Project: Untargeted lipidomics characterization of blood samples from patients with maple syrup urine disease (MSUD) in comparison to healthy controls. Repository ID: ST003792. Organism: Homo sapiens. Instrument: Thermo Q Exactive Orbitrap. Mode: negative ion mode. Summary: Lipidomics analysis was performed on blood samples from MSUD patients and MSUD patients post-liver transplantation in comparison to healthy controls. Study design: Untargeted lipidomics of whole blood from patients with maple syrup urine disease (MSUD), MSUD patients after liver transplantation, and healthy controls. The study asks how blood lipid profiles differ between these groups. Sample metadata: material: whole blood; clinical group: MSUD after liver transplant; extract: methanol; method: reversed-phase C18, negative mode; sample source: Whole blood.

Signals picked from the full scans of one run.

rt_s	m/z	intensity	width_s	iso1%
44	224.1038	1.7e4	34	-
44	251.1150	1.4e4	32	-
44	125.0343	1.3e4	28	-
44	198.0776	1.3e4	38	-
44	227.1035	1.1e4	5	-
44	145.0760	1.1e4	17	-
44	196.0973	1.0e4	20	-
44	348.9984	9.9e3	11	-
44	133.0758	9.4e3	3	-
44	316.9790	9.3e3	3	-
44	327.1928	9.1e3	3	-
44	309.2802	8.8e3	5	-
45	155.0452	1.3e4	29	-
45	223.1197	1.2e4	17	-
45	233.1406	1.1e4	18	-
45	164.8945	1.0e4	12	-
45	174.1127	1.0e4	13	-
45	150.0662	1.6e5	46	-
45	164.0819	1.6e5	44	-
45	127.0864	1.2e5	44	-
45	267.1141	1.1e5	9	-
45	125.0707	8.2e4	42	-
45	145.0510	4.3e4	35	-
45	210.1244	3.8e4	40	-
45	177.0773	2.5e4	37	-
45	179.0928	2.4e4	37	-
45	161.0711	2.2e4	38	-
45	170.0814	2.1e4	42	-
45	310.1775	1.6e4	37	-
45	165.0772	1.4e4	25	-
45	237.1356	1.3e4	33	-
45	246.1356	1.3e4	25	-
45	288.1819	1.3e4	34	-
45	216.1139	1.2e4	34	-
45	230.1043	1.2e4	24	-
45	172.0617	1.2e4	13	-
45	241.1556	1.1e4	30	-
45	251.1402	1.0e4	4	-
45	215.1285	9.6e3	17	-
45	194.1293	9.4e3	7	-
45	315.1931	9.1e3	4	-
45	151.0613	8.1e3	4	-
46	194.0928	4.6e4	38	-
46	131.0352	3.7e4	34	-
46	223.1448	2.2e4	45	-
46	245.1504	1.4e4	31	-
46	187.0615	1.3e4	32	-
46	193.0724	1.0e4	6	-
46	262.9552	9.1e3	3	-
46	497.1677	1.8e5	15	29
46	156.0656	2.6e4	51	-
46	283.1106	2.2e4	6	-
46	256.1204	1.6e4	21	-
46	308.1618	1.6e4	37	-
46	156.0557	1.5e4	28	-
46	258.1358	1.4e4	24	-
46	181.0610	1.2e4	23	-
46	188.1285	1.0e4	4	-
47	179.1011	2.8e4	35	-
47	177.1024	2.2e4	37	-
47	175.0616	2.2e4	33	-
47	133.0509	1.7e4	34	-
47	207.1245	1.6e4	32	-
47	206.1294	1.4e4	26	-
47	245.1403	1.4e4	32	-
47	207.0882	1.4e4	29	-
47	322.1774	1.2e4	17	-
47	291.1463	1.2e4	9	-
47	255.2468	1.0e4	14	-
47	174.0766	1.0e4	21	-
47	202.0721	9.7e3	17	-
47	138.0660	2.7e4	37	-
47	249.0776	2.5e4	14	-
47	221.1040	2.0e4	20	-
47	158.0713	1.4e4	31	-
47	163.0504	1.0e4	6	-
47	209.1040	1.0e4	14	-
47	280.1667	8.3e3	3	-
48	447.1346	6.0e4	8	27
48	163.0615	2.8e4	34	-
48	186.0777	1.7e4	24	-
48	170.0926	1.7e4	33	-
48	183.1382	1.4e4	18	-
48	246.1248	1.4e4	32	-
48	140.0453	1.1e4	13	-
48	148.0757	9.8e3	26	-
48	650.3311	9.1e3	4	-
48	255.1244	8.8e3	18	-
48	184.0614	8.5e3	7	-
48	134.0711	1.7e4	37	-
49	449.1506	2.4e4	4	-
49	160.8917	1.6e4	44	-
49	218.1295	1.2e4	23	-
49	307.2645	9.7e3	6	-
49	132.8666	9.3e3	4	-
49	136.8904	3.6e4	36	-
49	126.0740	1.0e4	9	-
50	268.1173	2.4e4	9	-
50	175.0868	1.7e4	40	-
50	174.1127	9.5e3	7	-
50	241.1445	8.8e3	6	-
50	251.1402	8.7e3	9	-
50	191.1012	1.2e4	21	-
50	198.0959	1.1e4	18	-
50	144.0484	1.0e4	25	-
50	177.0855	9.2e3	7	-
50	185.1287	8.1e3	6	-
50	143.0338	1.0e4	5	-
50	317.9768	9.4e3	6	-
50	262.9553	9.2e3	26	-
51	296.1618	1.8e4	37	-
51	226.1446	1.1e4	4	-
51	187.1080	1.1e4	11	-
51	267.1353	9.6e3	13	-
51	197.0925	9.2e4	47	-
51	248.1404	4.0e4	40	-
51	219.1247	2.8e4	37	-
51	151.0696	1.5e4	33	-
51	205.0724	1.4e4	18	-
51	204.0773	1.3e4	27	-
51	146.0348	1.3e4	36	-
51	160.0870	1.2e4	21	-
51	164.8945	1.1e4	9	-
51	156.0768	1.1e4	30	-
51	219.1136	1.1e4	6	-
51	214.1083	1.0e4	13	-
51	286.1663	1.0e4	18	-
51	270.1362	9.5e3	11	-
51	316.9791	9.5e3	4	-
51	298.1774	7.7e3	2	-
51	133.0758	7.7e3	4	-
52	412.9668	6.0e4	4	-
52	463.3070	2.7e4	6	-
52	194.0815	2.7e4	8	-
52	240.1354	1.6e4	32	-
52	130.0497	1.5e4	43	-
52	201.0211	1.2e4	4	-
52	265.1307	1.1e4	16	-
52	294.1462	1.0e4	13	-
52	188.1284	1.0e4	2	-
52	289.1302	8.3e3	3	-
52	235.1451	8.2e3	5	-
52	368.9767	8.1e4	4	-
52	207.0771	7.7e3	4	-
52	379.2493	3.2e4	19	-
52	172.1415	1.6e4	11	-
52	260.1405	1.2e4	33	-
52	198.1243	9.2e3	5	-
52	212.0935	8.7e3	2	-
52	285.9895	8.0e3	14	-
53	281.2406	1.1e4	4	-
53	190.0615	1.0e4	19	-
53	159.0765	9.0e3	6	-
53	135.8935	1.3e4	30	-
53	221.1212	8.1e3	5	-
54	306.2522	7.1e3	8	-
54	556.3316	1.3e4	4	-
54	227.1033	9.7e3	7	-
55	279.1970	1.3e4	8	-
55	215.1034	1.2e4	24	-
55	228.1603	1.1e4	38	-
55	271.1194	8.1e3	5	-
55	250.1449	7.6e3	4	-
55	457.2447	1.1e4	13	-
56	222.0769	1.7e4	6	-
56	483.2966	1.4e4	4	-
56	163.0755	8.5e3	6	-
56	201.0173	8.2e3	3	-
58	327.1356	1.7e4	6	-
58	577.2976	7.1e3	3	-
58	281.2412	1.0e4	2	-
58	231.1430	9.8e3	5	-
58	323.2230	9.3e3	6	-
58	289.1301	7.4e3	5	-
58	409.2233	1.2e4	18	-
58	214.1083	9.0e3	4	-
58	132.9222	8.0e3	26	-
58	219.1136	7.2e3	5	-
59	255.2466	1.0e4	2	-
59	132.0654	7.2e3	5	-
59	174.0766	7.1e3	4	-
59	335.2232	1.1e5	16	-
59	174.9332	9.4e3	26	-
59	327.2181	8.8e3	5	-
59	327.1928	8.6e3	6	-
59	140.0341	7.3e3	3	-
59	204.9400	6.6e3	3	-
60	442.2529	7.6e3	13	-
60	224.0273	6.7e4	8	-
60	309.2074	5.6e4	9	20
60	240.0583	4.4e4	8	-
60	182.1178	1.0e4	44	-
60	210.1132	9.9e3	8	-
60	226.1446	9.5e3	15	-
60	181.0611	8.2e3	2	-
60	255.1242	8.1e3	8	-
60	174.1127	7.1e3	9	-
60	219.0508	6.9e3	5	-
61	207.1385	2.6e4	8	-
61	511.1833	2.0e4	12	-
61	145.0508	1.6e4	4	-
61	295.1088	9.5e3	3	-
61	196.0973	8.2e3	9	-
61	188.1285	7.8e3	12	-
61	150.0743	7.6e3	3	-
61	336.2266	2.5e4	15	-
61	131.0352	1.3e4	6	-
61	128.0897	6.9e3	3	-
62	255.0879	3.3e4	13	27
62	246.1355	7.5e3	4	-
62	365.2187	7.3e3	6	-
63	558.2838	1.2e4	20	-
63	594.3412	9.8e3	5	-
63	238.1085	6.4e3	4	-
63	735.3960	8.0e3	6	-
63	145.0607	5.8e3	3	-
64	155.0452	7.1e3	3	-
64	267.1717	8.2e3	11	-
64	253.1809	6.5e3	4	-
65	237.9164	7.6e3	4	-
65	195.1020	7.5e3	7	-
65	179.0705	7.3e3	7	-
65	170.0926	7.0e3	3	-
65	143.0200	6.9e3	2	-
65	236.9712	1.7e5	113	-
65	441.2498	3.0e4	16	-
65	249.1494	1.5e4	7	-
65	255.2468	1.1e4	9	-
65	570.3417	4.4e4	5	27
65	576.2948	2.5e4	8	37
65	141.0546	6.5e3	11	-
65	140.0341	6.1e3	20	-
66	267.1968	3.1e4	12	-
66	204.9400	7.6e3	4	-
66	165.0547	7.1e3	7	-
66	255.2218	9.8e3	8	-
66	137.0232	6.6e3	3	-
67	391.2859	5.3e4	4	27
67	325.2386	8.0e3	2	-
67	201.0153	8.0e3	47	-
67	534.2833	7.4e3	10	-
67	285.1347	6.7e3	6	-
67	225.1146	6.3e3	5	-
67	187.0092	2.8e4	92	-
67	314.2422	1.2e4	20	-
67	201.1490	5.9e3	3	-
68	510.2835	8.8e3	5	-
68	240.9683	8.3e3	9	-
68	198.0770	6.4e3	6	-
68	181.0611	7.2e3	6	-
68	181.0087	6.9e3	3	-
69	265.1810	1.4e4	7	-
69	392.9769	1.4e4	4	-
69	476.9791	9.1e3	3	-
69	180.0658	8.2e3	23	-
69	463.2706	8.2e3	3	-
69	201.0173	7.8e3	3	-
69	224.0855	6.6e3	3	-
69	432.3122	1.2e4	3	-
69	295.1375	8.5e3	8	-
69	155.0452	8.3e3	3	-
69	163.0755	6.6e3	12	-
69	411.2389	8.5e3	6	-
69	482.2542	7.3e3	5	-
69	346.9932	6.6e3	3	-
70	337.2388	4.2e4	11	31
70	291.1968	1.0e4	8	-
70	271.1190	8.6e3	16	-
70	139.0752	6.8e3	29	-
71	262.0958	1.3e4	11	-
71	286.1663	8.1e3	12	-
71	271.1666	7.0e3	4	-
71	568.3254	6.8e3	4	-
71	449.2549	1.4e5	4	28
71	453.3225	1.8e4	7	-
71	145.0607	7.7e3	3	-
71	297.2800	6.1e3	7	-
71	160.0507	6.0e3	5	-
72	462.9637	2.0e4	3	-
72	418.9736	1.8e4	5	-
72	429.1917	9.0e3	5	-
72	331.1765	7.1e3	10	-
72	275.1509	5.6e3	3	-
72	532.2684	4.4e4	15	-
72	202.0286	2.7e4	3	-
72	494.2895	1.1e4	5	-
72	182.9206	8.2e3	20	-
73	538.2791	2.2e4	5	-
73	297.1246	1.8e4	5	-
73	361.2388	1.1e4	15	-
73	255.1241	8.5e3	8	-
73	177.9673	8.3e3	4	-
73	277.1445	8.2e3	22	-
73	279.1968	8.1e3	5	-
73	267.1141	1.1e5	8	19
73	130.0578	8.9e3	29	-
73	333.2075	7.4e3	3	-
73	479.3379	7.4e3	3	-
73	201.1491	6.0e3	2	-
74	346.1774	1.3e4	5	-
74	166.0500	8.1e3	32	-
74	634.3363	7.2e3	6	-
74	282.2442	7.0e3	8	-
74	197.0814	6.7e3	11	-
74	325.2387	6.1e3	4	-
74	525.1985	7.5e3	8	-
74	270.1695	5.8e3	6	-
75	143.9903	1.5e4	42	-
75	201.0210	1.1e4	7	-
75	281.2414	1.1e4	6	-
75	608.2397	5.7e3	3	-
75	443.2652	1.2e4	18	-
75	343.0373	9.2e3	37	-
75	281.2125	9.0e3	9	-
75	137.0233	5.9e3	16	-
75	191.0819	5.8e3	2	-
75	238.9687	2.8e4	85	-
75	533.2718	1.6e4	14	-
75	540.2945	8.6e3	5	-
76	583.2568	9.4e4	4	32
76	594.3419	9.2e4	7	33
76	474.2218	3.4e4	6	-
76	197.1540	1.7e4	11	-
76	447.1345	9.7e3	32	-
76	411.2391	9.2e3	11	-
76	211.1700	8.7e3	7	-
76	316.2576	7.0e3	4	-
76	181.0087	5.4e3	2	-
76	520.3047	6.3e3	2	-
76	350.2105	6.1e4	4	18
76	401.3024	3.3e4	4	26
76	476.2420	1.0e4	8	-
76	343.2127	8.9e3	17	-
76	157.9932	7.0e3	5	-
76	241.0565	6.9e3	14	-
77	313.1562	1.4e4	4	-
77	365.0318	1.1e4	41	-
77	168.0769	7.5e3	6	-
77	252.1355	6.4e3	4	-
77	179.0930	5.8e3	2	-
77	492.2737	1.1e5	7	31
77	194.9051	5.3e4	74	-
77	491.2614	9.5e3	2	-
77	341.1092	8.8e3	30	-
77	291.1247	7.1e3	2	-
77	131.0602	6.8e3	3	-
77	177.1025	6.0e3	4	-
77	327.2180	5.9e3	15	-
78	142.0861	6.7e3	5	-
78	283.1375	1.7e4	5	-
78	431.3168	1.6e4	4	-
78	325.1198	1.5e4	4	-
78	237.9164	8.0e3	15	-
78	427.2702	7.4e3	9	-
78	190.9853	6.2e3	5	-
78	208.9498	1.0e4	52	-
78	316.8903	8.8e3	12	-
78	249.1495	7.5e3	4	-
78	212.1117	6.1e3	4	-
78	445.1868	5.6e3	6	-
78	224.0855	5.3e3	3	-
79	243.1964	1.6e4	9	-
79	341.1513	1.1e4	3	-
79	432.1928	8.4e3	2	-
79	193.0864	5.6e3	2	-
80	507.2238	6.6e4	3	26
80	272.2313	2.0e4	17	-
80	608.3018	1.6e4	3	-
80	177.9673	8.3e3	4	-
80	201.0173	7.9e3	8	-
80	312.2265	6.3e3	4	-
80	393.2285	5.7e3	4	-
81	514.2573	1.3e4	5	-
81	181.0086	6.3e3	4	-
81	516.2733	1.0e5	4	32
81	257.1758	5.4e4	85	16
81	561.3029	1.1e4	13	-
81	429.1919	1.1e4	9	-
81	608.2399	1.1e4	4	-
81	262.9553	7.0e3	6	-
81	146.0447	6.9e3	9	-
82	271.2280	9.8e4	19	-
82	339.2542	9.3e4	5	22
82	592.3262	3.4e4	4	34
82	425.2548	2.5e4	7	25
82	409.2235	1.6e4	6	-
82	490.2171	9.8e3	8	-
82	498.9306	8.1e3	6	-
82	134.8637	7.6e3	5	-
82	283.1553	6.1e3	10	-
82	239.1400	7.2e3	5	-
83	490.2579	3.4e4	9	25
83	255.2467	1.2e4	4	-
83	253.1446	9.6e3	30	-
83	204.9401	7.2e3	3	-
83	450.1770	6.8e3	2	-
83	459.2029	9.2e4	4	-
83	534.9846	4.7e4	3	-
83	506.9893	2.8e4	3	-
83	442.9937	1.9e4	3	-
